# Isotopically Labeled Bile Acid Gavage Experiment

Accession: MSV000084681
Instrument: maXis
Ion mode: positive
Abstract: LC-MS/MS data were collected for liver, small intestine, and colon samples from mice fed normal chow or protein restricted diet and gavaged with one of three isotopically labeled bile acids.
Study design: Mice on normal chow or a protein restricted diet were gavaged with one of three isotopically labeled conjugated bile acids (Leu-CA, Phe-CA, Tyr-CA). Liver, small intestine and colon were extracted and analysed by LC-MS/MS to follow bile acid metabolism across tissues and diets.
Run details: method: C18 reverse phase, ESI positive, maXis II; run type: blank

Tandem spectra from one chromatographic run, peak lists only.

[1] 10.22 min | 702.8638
mz,intensity
90.9754,45
158.9625,243
184.0723,70
200.9489,76
226.9502,999
227.9539,52
228.9520,40
294.9430,43
362.9248,121
430.9145,56

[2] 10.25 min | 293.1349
mz,intensity
90.9753,999
158.9622,383
179.0654,90
226.9494,105
235.0924,49
235.1266,47
237.1087,79
291.1570,52
293.1362,52

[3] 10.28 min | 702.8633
mz,intensity
90.9754,65
158.9618,205
184.0710,43
200.9509,111
226.9492,999
294.9338,52
362.9233,170
430.9136,64
699.4844,40
699.9897,41

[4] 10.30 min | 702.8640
mz,intensity
90.9764,71
158.9621,239
184.0734,50
200.9503,71
226.9504,999
362.9227,98
430.9124,41

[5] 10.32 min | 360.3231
mz,intensity
90.9751,999
158.9629,729
226.9531,228
301.1064,47

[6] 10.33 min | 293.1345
mz,intensity
90.9757,999
158.9614,370
165.0937,44
179.0673,227
235.0902,119
235.1297,92
237.1083,218
293.1327,101

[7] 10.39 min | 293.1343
mz,intensity
90.9752,999
123.0397,42
158.9625,246
179.0683,127
207.0949,45
221.1152,56
223.0933,49
226.9467,97
234.1064,44
235.1306,61
237.1069,187
291.1527,43
293.1344,73

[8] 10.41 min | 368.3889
mz,intensity
97.1000,61
107.9678,101
124.0462,84
132.9865,55
162.9960,153
179.0676,80
183.0611,89
209.0779,71
210.0752,69
237.1084,148
309.1588,57
368.3872,999

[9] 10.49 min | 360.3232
mz,intensity
90.9750,999
158.9633,368
226.9495,248
231.0570,46

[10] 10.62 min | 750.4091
mz,intensity
216.9214,47
226.9505,46
709.3813,999
710.3844,471
711.3813,526
712.3829,184

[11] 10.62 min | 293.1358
mz,intensity
90.9760,999
158.9629,373
179.0669,117
221.1143,59
226.9487,123
237.1072,81
293.1376,77

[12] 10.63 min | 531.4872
mz,intensity
90.9756,65
123.0408,69
132.9868,23
158.9621,105
165.0512,28
179.0664,24
181.0801,27
190.9224,72
191.0289,39
192.9198,23
197.0813,26
200.9511,218
205.0428,37
207.1033,26
209.0774,31
211.0972,24
226.9506,164
259.0116,28
305.2108,23
529.3802,31
529.4574,23
531.4868,999

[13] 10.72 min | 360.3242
mz,intensity
90.9759,999
158.9617,384
226.9502,157
340.2278,61

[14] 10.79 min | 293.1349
mz,intensity
90.9760,999
123.0410,55
158.9620,258
179.0662,56
226.9479,82
235.0928,68
235.1240,42
237.1084,205
291.1207,76
293.1332,59

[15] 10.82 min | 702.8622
mz,intensity
90.9750,53
158.9623,203
226.9494,999
227.9526,45
294.9366,45
362.9254,135
430.9125,68

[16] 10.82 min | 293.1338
mz,intensity
90.9754,999
123.0415,40
158.9625,374
179.0653,90
221.1120,53
226.9503,99
235.1272,49
237.1071,74
291.1573,105
293.1360,78

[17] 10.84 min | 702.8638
mz,intensity
90.9762,45
158.9624,242
226.9498,999
294.9387,48
362.9251,168
430.9109,85

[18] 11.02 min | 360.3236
mz,intensity
90.9751,986
158.9629,999
191.0658,50
209.0743,46
226.9490,344
340.2309,66

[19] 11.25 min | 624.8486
mz,intensity
90.9762,98
123.0396,45
158.9630,280
200.9505,82
216.9227,367
218.9177,60
226.9501,532
227.9553,42
540.0042,86
622.0299,999
623.0368,104

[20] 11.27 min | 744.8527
mz,intensity
83.0596,999
84.0606,40
90.9763,64
158.9628,164
200.9512,777
216.9203,65
226.9512,443
237.1107,41
336.9247,433
362.9246,43
404.9140,125
472.9047,62
685.4368,223
686.4360,110
709.3768,92

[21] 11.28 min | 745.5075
mz,intensity
83.0601,551
123.0416,45
158.9626,133
179.0672,55
181.0822,54
200.9508,999
205.0442,62
216.9217,164
226.9501,586
272.9771,57
336.9253,402
362.9241,41
404.9125,77
472.9014,78
685.4324,90
709.3763,146

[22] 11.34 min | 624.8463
mz,intensity
90.9751,111
158.9629,237
200.9508,146
209.0757,49
216.9212,344
218.9170,129
226.9503,606
352.8971,61
540.0081,151
622.0289,999
623.0294,212

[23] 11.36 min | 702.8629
mz,intensity
90.9761,62
158.9632,198
226.9506,999
227.9557,48
294.9381,58
362.9238,127
430.9133,66

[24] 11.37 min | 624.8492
mz,intensity
80.9453,44
90.9758,82
123.0419,55
158.9630,260
200.9509,101
216.9223,258
218.9195,94
226.9505,642
352.8982,69
475.9913,40
477.9908,55
540.0040,74
622.0271,999
623.0324,131

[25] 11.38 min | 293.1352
mz,intensity
90.9757,999
158.9634,362
179.0670,90
226.9489,110
235.0911,44
237.1097,112
291.1606,61
293.1375,45

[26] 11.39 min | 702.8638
mz,intensity
90.9751,70
158.9627,189
226.9499,999
227.9541,44
362.9253,148
430.9131,59

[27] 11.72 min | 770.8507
mz,intensity
158.9636,175
226.9502,999
294.9367,60
362.9254,268
430.9118,120

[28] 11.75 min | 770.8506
mz,intensity
90.9758,47
158.9621,183
226.9501,999
294.9362,88
362.9246,273
430.9105,141

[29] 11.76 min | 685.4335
mz,intensity
123.0396,54
137.0560,26
158.9625,124
193.0802,47
197.0785,34
200.9507,39
216.9205,77
218.9216,63
226.9498,235
237.1073,60
253.1035,26
253.1391,29
265.1460,24
311.1455,25
327.1363,28
336.9226,38
343.0892,28
343.2245,36
362.9225,24
683.3303,30
683.6244,27
685.4353,999

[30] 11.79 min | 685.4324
mz,intensity
90.9745,51
123.0403,28
137.0566,33
158.9630,100
159.0408,30
191.0274,27
193.0829,46
197.0723,42
200.9518,92
216.9190,65
218.9185,41
226.9495,303
227.9522,27
237.1084,42
253.1063,32
267.1224,34
336.9248,45
343.2175,26
547.2216,27
683.3522,27
683.6255,36
685.4335,999

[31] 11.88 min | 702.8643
mz,intensity
90.9762,60
158.9626,277
226.9500,999
227.9541,41
294.9376,50
362.9254,156
430.9132,63

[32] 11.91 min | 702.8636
mz,intensity
90.9756,53
158.9629,289
226.9505,999
227.9557,50
362.9255,158
430.9124,63

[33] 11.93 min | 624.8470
mz,intensity
90.9754,118
158.9630,270
200.9501,106
216.9219,279
218.9195,99
226.9509,480
352.8934,66
540.0047,86
622.0281,999
623.0322,121

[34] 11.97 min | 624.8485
mz,intensity
90.9761,87
158.9635,197
200.9518,124
216.9209,215
218.9201,88
226.9500,573
354.8929,47
540.0030,70
558.0137,82
622.0291,999
623.0350,120

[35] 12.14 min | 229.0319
mz,intensity
144.9805,58
146.9787,45
162.9913,999
163.9941,65
164.9893,573
172.9867,565
174.9848,322

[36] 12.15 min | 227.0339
mz,intensity
144.9806,74
162.9913,999
164.9895,338
172.9869,556
174.9851,165

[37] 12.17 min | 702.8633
mz,intensity
90.9752,71
158.9623,204
226.9501,999
294.9380,56
362.9247,152
430.9127,62

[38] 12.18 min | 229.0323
mz,intensity
144.9810,62
146.9795,50
162.9916,999
163.9941,59
164.9895,581
172.9871,581
174.9855,300
